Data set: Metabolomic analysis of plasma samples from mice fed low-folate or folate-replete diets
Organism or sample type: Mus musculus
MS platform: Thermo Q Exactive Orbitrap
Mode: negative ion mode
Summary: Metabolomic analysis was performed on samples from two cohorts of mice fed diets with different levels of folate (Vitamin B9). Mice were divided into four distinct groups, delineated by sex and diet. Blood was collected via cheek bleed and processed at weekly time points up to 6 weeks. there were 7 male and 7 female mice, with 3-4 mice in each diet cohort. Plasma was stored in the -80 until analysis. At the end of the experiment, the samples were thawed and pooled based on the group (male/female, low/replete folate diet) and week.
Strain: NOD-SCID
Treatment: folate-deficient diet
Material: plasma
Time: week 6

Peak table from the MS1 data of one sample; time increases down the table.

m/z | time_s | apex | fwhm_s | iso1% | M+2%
321.096 | 594 | 9.3e4 | 8 | - | -
320.012 | 594 | 8.6e4 | 11 | - | -
315.082 | 594 | 7.5e4 | 8 | - | -
326.026 | 594 | 7.1e4 | 9 | - | -
129.033 | 594 | 6.6e4 | 11 | - | -
488.163 | 594 | 5.6e4 | 11 | - | -
343.078 | 594 | 4.4e4 | 8 | - | -
243.088 | 594 | 4.1e4 | 40 | - | -
342.140 | 594 | 4.0e4 | 9 | - | -
327.110 | 594 | 3.5e4 | 9 | - | -
219.088 | 594 | 3.2e4 | 33 | - | -
343.066 | 594 | 3.1e4 | 7 | - | -
186.026 | 594 | 3.0e4 | 11 | - | -
337.063 | 594 | 3.0e4 | 6 | - | -
363.148 | 594 | 2.6e4 | 6 | - | -
131.072 | 594 | 2.5e4 | 14 | - | -
240.052 | 594 | 2.5e4 | 8 | - | -
151.057 | 595 | 2.7e5 | 11 | - | -
102.056 | 595 | 2.2e5 | 12 | - | -
343.124 | 595 | 2.2e5 | 8 | - | -
321.086 | 595 | 9.5e4 | 12 | - | -
371.120 | 595 | 8.0e4 | 8 | - | -
208.021 | 595 | 7.0e4 | 13 | - | -
516.206 | 595 | 6.4e4 | 14 | - | -
299.104 | 595 | 6.0e4 | 11 | - | -
151.063 | 595 | 5.2e4 | 11 | - | -
133.046 | 595 | 4.3e4 | 7 | - | -
277.145 | 595 | 4.2e4 | 80 | - | -
214.069 | 595 | 3.7e4 | 11 | - | -
247.094 | 596 | 2.6e5 | 11 | 13 | -
397.990 | 596 | 1.7e5 | 11 | 22 | -
349.138 | 596 | 1.5e5 | 8 | - | -
404.003 | 596 | 1.2e5 | 12 | - | -
385.177 | 596 | 1.2e5 | 11 | - | -
157.062 | 596 | 7.2e4 | 11 | - | -
393.149 | 596 | 7.0e4 | 8 | - | -
354.153 | 596 | 5.8e4 | 13 | - | -
175.086 | 596 | 5.7e4 | 13 | - | -
363.133 | 596 | 5.4e4 | 13 | - | -
356.040 | 596 | 3.9e4 | 9 | - | -
178.060 | 596 | 3.9e4 | 13 | - | -
252.037 | 596 | 3.7e4 | 12 | - | -
385.078 | 596 | 3.6e4 | 11 | - | -
241.145 | 596 | 2.9e4 | 31 | - | -
182.059 | 596 | 2.9e4 | 19 | - | -
279.164 | 596 | 2.6e4 | 57 | - | -
203.835 | 598 | 2.3e5 | 120 | - | -
426.032 | 598 | 1.3e5 | 11 | - | -
212.045 | 598 | 7.5e4 | 11 | - | -
408.021 | 598 | 7.4e4 | 11 | - | -
132.080 | 598 | 5.3e4 | 12 | - | -
185.057 | 598 | 5.1e4 | 12 | - | -
230.046 | 598 | 4.6e4 | 11 | - | -
254.061 | 598 | 4.5e4 | 12 | - | -
269.076 | 598 | 4.0e4 | 7 | - | -
455.999 | 598 | 3.3e4 | 8 | - | -
318.009 | 598 | 3.0e4 | 11 | - | -
141.020 | 598 | 2.6e4 | 44 | - | -
121.041 | 598 | 2.4e4 | 28 | - | -
153.093 | 598 | 2.4e4 | 70 | - | -
130.051 | 599 | 2.3e5 | 11 | - | -
236.063 | 599 | 2.1e5 | 14 | - | -
309.081 | 599 | 4.9e4 | 38 | - | -
156.031 | 599 | 4.5e4 | 19 | - | -
131.078 | 599 | 4.2e4 | 11 | - | -
292.768 | 599 | 3.3e4 | 86 | - | -
218.068 | 599 | 3.1e4 | 17 | - | -
177.093 | 599 | 2.7e4 | 41 | - | -
415.130 | 599 | 2.7e4 | 6 | - | -
93.019 | 599 | 2.5e4 | 14 | - | -
306.077 | 600 | 2.2e5 | 38 | - | -
302.035 | 600 | 9.1e4 | 13 | - | -
209.935 | 600 | 3.5e4 | 33 | - | -
173.082 | 600 | 3.0e4 | 23 | - | -
184.962 | 600 | 2.8e4 | 32 | - | -
328.059 | 600 | 2.7e4 | 34 | - | -
296.018 | 600 | 2.4e4 | 12 | - | -
300.050 | 601 | 1.7e5 | 11 | - | -
245.013 | 601 | 1.3e5 | 15 | - | -
283.105 | 601 | 1.1e5 | 11 | - | -
177.041 | 601 | 8.8e4 | 49 | - | -
379.122 | 601 | 3.0e4 | 5 | - | -
186.041 | 601 | 2.7e4 | 11 | - | -
370.036 | 601 | 2.6e4 | 12 | - | -
267.073 | 602 | 6.1e4 | 15 | - | -
334.119 | 602 | 5.7e4 | 7 | - | -
357.140 | 602 | 4.0e4 | 6 | - | -
356.101 | 602 | 2.8e4 | 5 | - | -
182.044 | 604 | 1.6e5 | 9 | - | -
194.906 | 604 | 1.4e5 | 84 | - | -
142.051 | 604 | 1.3e5 | 13 | - | -
222.037 | 604 | 6.0e4 | 8 | - | -
113.061 | 604 | 3.4e4 | 141 | - | -
117.056 | 604 | 2.7e4 | 58 | - | -
388.984 | 605 | 1.4e5 | 10 | 23 | -
136.044 | 605 | 1.3e5 | 11 | - | -
133.028 | 605 | 1.0e5 | 10 | - | -
292.061 | 605 | 6.8e4 | 6 | - | -
119.030 | 605 | 6.6e4 | 11 | - | -
479.158 | 605 | 5.9e4 | 11 | - | -
